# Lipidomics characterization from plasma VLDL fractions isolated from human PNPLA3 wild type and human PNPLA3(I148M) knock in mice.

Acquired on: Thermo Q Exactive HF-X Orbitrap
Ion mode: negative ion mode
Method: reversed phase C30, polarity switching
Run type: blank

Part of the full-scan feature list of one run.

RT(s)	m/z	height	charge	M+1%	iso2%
1340	665.6483	2.7e5	-	-	-
1341	280.9400	1.7e6	-	-	-
1341	343.0875	9.3e5	-	-	-
1341	707.6946	5.5e5	-	-	-
1341	626.5808	3.5e5	-	-	-
1341	520.9113	1.5e6	-	-	-
1341	249.0459	1.2e6	-	-	-
1341	597.5465	8.5e5	-	-	-
1341	835.8133	6.5e5	-	-	-
1341	690.9562	3.0e5	-	-	-
1342	649.6520	6.0e5	-	-	-
1342	248.9403	4.8e5	-	-	-
1343	663.6679	5.5e5	-	-	-
1343	518.9163	3.8e5	-	-	-
1345	248.9887	1.8e6	-	-	-
1345	612.5648	1.3e6	-	-	-
1345	249.0425	1.0e6	-	-	-
1345	891.8757	4.9e5	-	-	-
1345	249.0021	4.3e5	-	-	-
1345	222.9694	4.2e5	-	-	-
1346	919.9072	3.2e5	-	-	-
1347	635.6364	6.1e5	-	-	-
1347	680.6662	3.4e5	-	-	-
1347	650.6554	2.9e5	-	-	-
1347	272.0508	2.7e5	-	-	-
1347	224.8893	2.6e5	-	-	-
1348	557.8348	4.9e5	-	-	-
1348	249.0065	4.4e5	-	-	-
1348	735.5832	4.2e5	-	-	-
1348	212.9108	4.1e5	-	-	-
1348	762.6033	2.9e5	-	-	-
1348	781.7555	2.4e5	-	-	-
1350	248.9048	8.5e5	-	-	-
1351	249.9702	1.5e6	-	-	-
1351	248.9973	4.2e5	-	-	-
1351	428.9641	3.5e5	-	-	-
1352	669.6298	3.9e5	-	-	-
1352	719.7303	3.3e5	1	65	-
1353	275.1001	9.6e5	-	-	-
1353	248.9931	6.9e5	-	-	-
1353	281.0838	5.8e5	-	-	-
1353	678.6867	2.8e5	-	-	-
1353	761.7772	2.6e5	-	-	-
1354	265.0715	6.5e5	-	-	-
1354	808.7853	4.7e5	-	-	-
1354	552.8776	3.6e5	-	-	-
1355	713.6219	3.2e5	-	-	-
1355	772.9593	2.8e5	-	-	-
1355	723.6878	1.6e6	-	-	-
1355	584.5335	1.5e6	-	-	-
1355	691.6990	3.9e5	-	-	-
1356	705.7149	4.0e5	-	-	-
1357	779.7505	9.2e5	-	-	-
1357	248.9495	3.6e5	-	-	-
1358	667.6249	2.3e6	-	-	-
1359	697.6612	3.6e5	-	-	-
1359	224.8856	2.6e5	-	-	-
1360	358.1075	1.6e6	-	-	-
1360	682.6437	3.0e5	-	-	-
1361	248.9628	1.1e7	-	-	-
1361	807.7817	7.5e5	-	-	-
1361	753.7239	2.6e5	-	-	-
1361	821.7968	2.2e5	-	-	-
1362	819.8188	2.3e5	-	-	-
1362	751.7189	1.2e6	-	-	-
1363	249.0423	8.9e5	-	-	-
1363	249.9639	6.4e5	-	-	-
1363	793.7653	2.7e5	-	-	-
1364	695.6562	1.9e6	1	57	-
1364	664.6709	2.9e5	-	-	-
1364	693.6799	2.2e5	-	-	-
1367	224.8886	2.6e5	-	-	-
1368	248.9854	1.6e6	-	-	-
1369	253.1447	3.4e5	-	-	-
1370	863.8444	5.4e5	-	-	-
1370	507.2081	2.3e5	-	-	-
1372	248.9014	1.2e6	-	-	-
1372	737.7034	4.1e5	-	-	-
1373	248.9495	3.1e5	-	-	-
1374	677.6831	4.8e5	-	-	-
1374	581.5339	2.3e5	-	-	-
1375	248.9409	4.1e5	-	-	-
1377	733.7459	3.4e5	-	-	-
1378	738.7068	2.2e5	-	-	-
1379	248.8973	9.2e5	-	-	-
1382	763.7565	2.9e5	-	-	-
1383	725.6434	9.7e5	1	52	-
1383	736.7291	2.2e5	-	-	-
1384	482.9581	2.2e5	-	-	-
1385	775.7930	2.2e5	-	-	-
1386	745.6122	3.4e6	-	-	-
1386	427.9718	6.5e5	-	-	-
1386	765.7343	3.8e5	-	-	-
1386	710.6483	2.2e5	-	-	-
1387	224.8842	2.3e5	-	-	-
1387	817.8403	2.3e5	-	-	-
1388	248.9062	4.5e5	-	-	-
1389	372.1142	3.1e5	-	-	-
1390	892.8789	3.1e5	1	39	-
1392	249.0422	9.2e5	-	-	-
1392	1126.0060	2.3e5	-	-	-
1393	752.7222	8.1e5	-	-	-
1394	746.6155	1.8e6	-	-	-
1394	791.7877	2.5e5	-	-	-
1395	249.0500	7.0e5	-	-	-
1397	248.7307	3.4e5	-	-	-
1397	803.8244	2.3e5	-	-	-
1398	814.6029	3.0e5	-	-	-
1400	504.9008	4.4e5	-	-	-
1401	701.5858	5.6e5	-	-	-
1401	529.4726	3.7e5	-	-	-
1403	294.9824	3.9e5	-	-	-
1403	538.8616	3.1e5	-	-	-
1405	229.0943	1.6e6	-	-	-
1406	248.9449	4.2e5	-	-	-
1406	516.9193	4.0e5	-	-	-
1406	486.4238	3.7e5	-	-	-
1406	455.1521	2.3e5	-	-	-
1407	901.9345	2.3e5	-	-	-
1408	306.9196	2.8e5	-	-	-
1409	267.0682	2.7e5	-	-	-
1409	793.6309	2.2e5	-	-	-
1413	248.9049	8.3e5	-	-	-
1416	556.5019	1.5e6	-	-	-
1416	709.6748	3.9e5	-	-	-
1417	471.4049	4.6e5	-	-	-
1417	468.9425	3.0e5	-	-	-
1418	248.9008	1.2e6	-	-	-
1418	457.3892	5.7e5	-	-	-
1418	248.9496	4.3e5	-	-	-
1420	212.9108	3.7e5	-	-	-
1420	557.8346	3.7e5	-	-	-
1421	249.0446	1.1e6	-	-	-
1421	780.7537	6.6e5	-	-	-
1423	248.9049	8.0e5	-	-	-
1423	317.0825	3.7e5	-	-	-
1423	286.0662	1.4e6	-	-	-
1424	293.1764	7.1e5	-	-	-
1424	357.0648	4.1e5	-	-	-
1424	847.8499	2.3e5	-	-	-
1424	536.8646	2.2e5	-	-	-
1425	248.9407	4.8e5	-	-	-
1428	747.6183	5.6e5	-	-	-
1428	212.9790	2.6e5	-	-	-
1429	248.8970	7.7e5	-	-	-
1429	1097.9745	2.4e5	-	-	-
1429	813.5996	5.3e5	-	-	-
1429	248.9450	4.1e5	-	-	-
1432	249.0419	9.0e5	-	-	-
1433	248.9973	4.0e5	-	-	-
1434	541.4836	1.0e6	-	-	-
1436	248.9047	8.7e5	-	-	-
1436	311.1693	3.0e5	-	-	-
1436	554.8744	2.8e5	-	-	-
1439	1565.9633	3.3e5	-	-	-
1439	581.5340	2.2e5	-	-	-
1440	397.3693	2.9e5	-	-	-
1440	458.3923	2.5e5	-	-	-
1441	249.0497	8.1e5	-	-	-
1442	502.9038	4.2e5	-	-	-
1442	248.9496	3.4e5	-	-	-
1442	325.1847	2.5e5	-	-	-
1442	248.9377	2.5e5	-	-	-
1443	470.9397	2.9e5	-	-	-
1444	453.4321	5.3e5	-	-	-
1444	331.9732	2.8e5	-	-	-
1444	920.9098	2.4e5	-	-	-
1446	499.4363	2.7e6	1	38	8
1446	729.6172	2.5e6	1	58	-
1446	598.5494	3.7e5	-	-	-
1447	248.8974	8.4e5	-	-	-
1447	249.0024	4.2e5	-	-	-
1447	455.4115	3.6e5	-	-	-
1448	249.0473	1.1e6	-	-	-
1451	248.9450	4.4e5	-	-	-
1452	248.9005	1.1e6	-	-	-
1452	249.0063	4.7e5	-	-	-
1452	224.8872	2.3e5	-	-	-
1453	249.0424	8.6e5	-	-	-
1454	725.6924	2.8e5	-	-	-
1455	557.8346	4.2e5	-	-	-
1456	371.1192	5.0e5	-	-	-
1457	249.0460	1.2e6	-	-	-
1457	702.5890	2.8e5	-	-	-
1458	248.9044	1.0e6	-	-	-
1459	236.1057	2.3e5	-	-	-
1462	248.8975	8.4e5	-	-	-
1462	248.9406	4.2e5	-	-	-
1463	570.5178	4.3e5	-	-	-
1466	224.8833	2.4e5	-	-	-
1467	249.0497	8.5e5	-	-	-
1467	543.0277	3.6e5	-	-	-
1467	468.4513	2.4e5	-	-	-
1468	481.4637	5.9e5	-	-	-
1469	483.4430	4.9e5	-	-	-
1469	525.4520	2.6e5	-	-	-
1471	249.0068	5.0e5	-	-	-
1471	316.0963	3.6e5	-	-	-
1471	359.1084	3.1e5	-	-	-
1472	248.9010	1.1e6	-	-	-
1472	482.4671	2.5e5	-	-	-
1477	413.0907	2.3e5	-	-	-
1478	248.8970	7.7e5	-	-	-
1480	289.1158	1.5e6	1	15	-
1481	249.0498	8.4e5	-	-	-
1484	569.5149	8.8e5	-	-	-
1485	315.0928	3.2e6	-	-	-
1485	248.9410	4.1e5	-	-	-
1486	248.9494	3.4e5	-	-	-
1486	248.9451	3.4e5	-	-	-
1487	731.6239	4.2e5	-	-	-
1487	224.8862	2.2e5	-	-	-
1489	244.1137	4.0e5	-	-	-
1489	719.5878	2.3e5	-	-	-
1489	864.8474	3.7e5	-	-	-
1489	248.9372	2.7e5	-	-	-
1490	439.4163	5.8e5	-	-	-
1491	357.1035	1.3e7	-	-	-
1492	947.9381	2.5e5	1	69	-
1493	248.9040	1.1e6	-	-	-
1495	249.0020	4.2e5	-	-	-
1495	688.9588	4.2e5	-	-	-
1495	248.9495	4.0e5	-	-	-
1495	709.6459	3.5e5	-	-	-
1495	743.5965	3.3e5	-	-	-
1496	425.4008	4.0e5	-	-	-
1498	506.8976	3.7e5	-	-	-
1499	467.4478	6.0e5	-	-	-
1500	798.6081	2.4e5	-	-	-
1501	527.4675	4.2e6	1	40	-
1502	557.8349	2.9e5	-	-	-
1502	550.8805	2.8e5	-	-	-
1502	727.6012	2.3e5	-	-	-
1502	344.9796	9.4e5	-	-	-
1503	513.4520	1.0e6	1	39	8
1504	426.9685	6.2e6	-	-	-
1504	248.7311	3.4e5	-	-	-
1505	555.4989	3.9e6	-	-	-
1505	248.9001	1.2e6	-	-	-
1505	249.0498	8.0e5	-	-	-
1508	485.4206	9.0e5	-	-	-
1508	248.9446	4.2e5	-	-	-
1511	248.9402	4.1e5	-	-	-
1513	249.0440	1.0e6	-	-	-
1513	224.8840	2.3e5	-	-	-
1514	248.9496	2.8e5	-	-	-
1514	557.8347	2.6e5	-	-	-
1515	248.9051	7.2e5	-	-	-
1515	411.3852	3.7e5	-	-	-
1517	243.1101	3.3e6	-	-	-
1519	247.1053	6.8e5	-	-	-
1519	251.0917	5.6e5	-	-	-
1519	231.1101	4.5e5	-	-	-
1519	343.1241	4.2e5	-	-	-
1519	287.0989	3.6e5	-	-	-
1520	329.1084	1.0e7	1	11	1
1520	299.0978	6.8e5	-	-	-
1520	367.1354	6.7e5	1	14	-
1521	215.1149	5.7e6	1	8	-
1521	261.1208	3.4e6	1	9	-
1521	588.8990	6.5e5	-	-	-
1521	656.8868	4.1e5	-	-	-
1521	299.1480	3.4e5	-	-	-
1521	724.8747	2.3e5	-	-	-
1521	311.0978	2.3e5	-	-	-
1521	315.1428	2.2e5	-	-	-
1521	507.8770	2.2e5	-	-	-
1521	357.1533	2.2e5	-	-	-
1522	316.9483	2.9e6	1	6	-
1522	427.1564	1.1e6	1	15	-
1522	452.9237	1.0e6	1	9	-
1522	329.1584	1.0e6	1	12	-
1522	313.1635	6.5e5	1	12	-
1522	359.1693	6.2e5	-	-	-
1522	201.0990	4.7e5	-	-	-
1522	375.1642	4.2e5	-	-	-
1522	299.9194	3.7e5	-	-	-
1522	443.1516	3.4e5	-	-	-
1522	439.8894	2.9e5	-	-	-
1522	347.1689	2.4e5	-	-	-
1522	272.1370	2.4e5	-	-	-
1522	327.1429	2.3e5	-	-	-
1522	446.9066	2.2e5	-	-	-
1522	343.1741	1.1e6	1	16	-
1522	457.1674	1.1e6	1	21	-
1522	389.1799	6.5e5	-	-	-
1522	227.0284	5.0e5	-	-	-
1522	362.9416	4.9e5	-	-	-
1522	371.9017	4.4e5	-	-	-
1522	378.9188	4.3e5	-	-	-
1522	386.1303	3.6e5	-	-	-
1522	263.9855	3.5e5	-	-	-
1522	415.1572	3.4e5	1	22	-
1522	371.1689	2.8e5	-	-	-
1522	341.1583	2.6e5	-	-	-
1522	430.9285	2.6e5	-	-	-
1522	332.9227	2.5e5	-	-	-
1522	264.9347	2.5e5	-	-	-
1522	400.9099	2.3e5	-	-	-
1522	397.1460	2.2e5	-	-	-
1522	229.9161	2.2e5	-	-	-
1523	226.9660	1.2e6	1	14	13
1523	242.9438	1.0e6	-	-	-
1523	294.9538	6.7e5	1	14	15
1523	310.9315	6.2e5	-	-	-
1523	303.9141	3.4e5	-	-	-
1523	427.2064	2.7e5	-	-	-
1523	457.2174	2.6e5	-	-	-
1523	296.1355	2.5e5	-	-	-
1524	231.9317	1.6e6	-	-	-
1524	362.8763	4.6e5	1	31	-
1524	233.9308	3.6e5	-	-	-
1524	557.8344	2.5e5	-	-	-
1524	236.9298	2.3e5	-	-	-
1524	250.9811	2.2e5	-	-	-
1525	254.9912	5.5e5	-	-	-
1528	471.9437	4.3e5	-	-	-
1529	257.9394	9.6e5	-	-	-
1529	248.9009	6.5e5	-	-	-
1529	248.9585	6.0e5	-	-	-
1529	259.9362	3.2e5	-	-	-
1530	225.8972	2.5e5	-	-	-
1530	222.8782	2.4e5	-	-	-
1531	212.9107	4.3e5	-	-	-
1535	248.9047	2.8e5	-	-	-
1536	352.8545	3.7e5	-	-	-
1543	248.9042	3.4e5	-	-	-
1544	203.0600	2.2e5	-	-	-
1546	304.9144	4.7e5	1	8	-
1550	249.0438	3.3e5	-	-	-
1553	248.9008	3.5e5	-	-	-
1558	225.8973	4.8e5	-	-	-
1560	248.9643	4.8e5	-	-	-
1560	249.0472	3.4e5	-	-	-
1563	248.8983	3.0e5	-	-	-
1564	225.8972	2.4e5	-	-	-
1565	248.9043	2.4e5	-	-	-
1570	249.0426	2.9e5	-	-	-
1572	248.9587	2.9e5	-	-	-
1574	248.9045	2.4e5	-	-	-
1602	249.0426	2.2e5	-	-	-
1609	249.0476	2.4e5	-	-	-
1628	248.8981	2.3e5	-	-	-
1633	249.0428	2.5e5	-	-	-
1648	248.9010	3.2e5	-	-	-
1649	249.0464	3.2e5	-	-	-
1663	248.8981	3.0e5	-	-	-
1669	248.9017	4.1e5	-	-	-
1671	249.0496	3.5e5	-	-	-
1675	248.8989	3.5e5	-	-	-
1679	249.0440	3.8e5	-	-	-
1686	248.9644	4.6e5	-	-	-
1689	249.0490	3.7e5	-	-	-
1690	248.8969	2.5e5	-	-	-
1696	248.9054	3.0e5	-	-	-
1697	249.0420	3.0e5	-	-	-
1705	248.8973	3.2e5	-	-	-
1724	249.0410	2.2e5	-	-	-
1738	231.9318	2.6e6	-	-	-
1738	352.8543	1.6e6	-	-	-
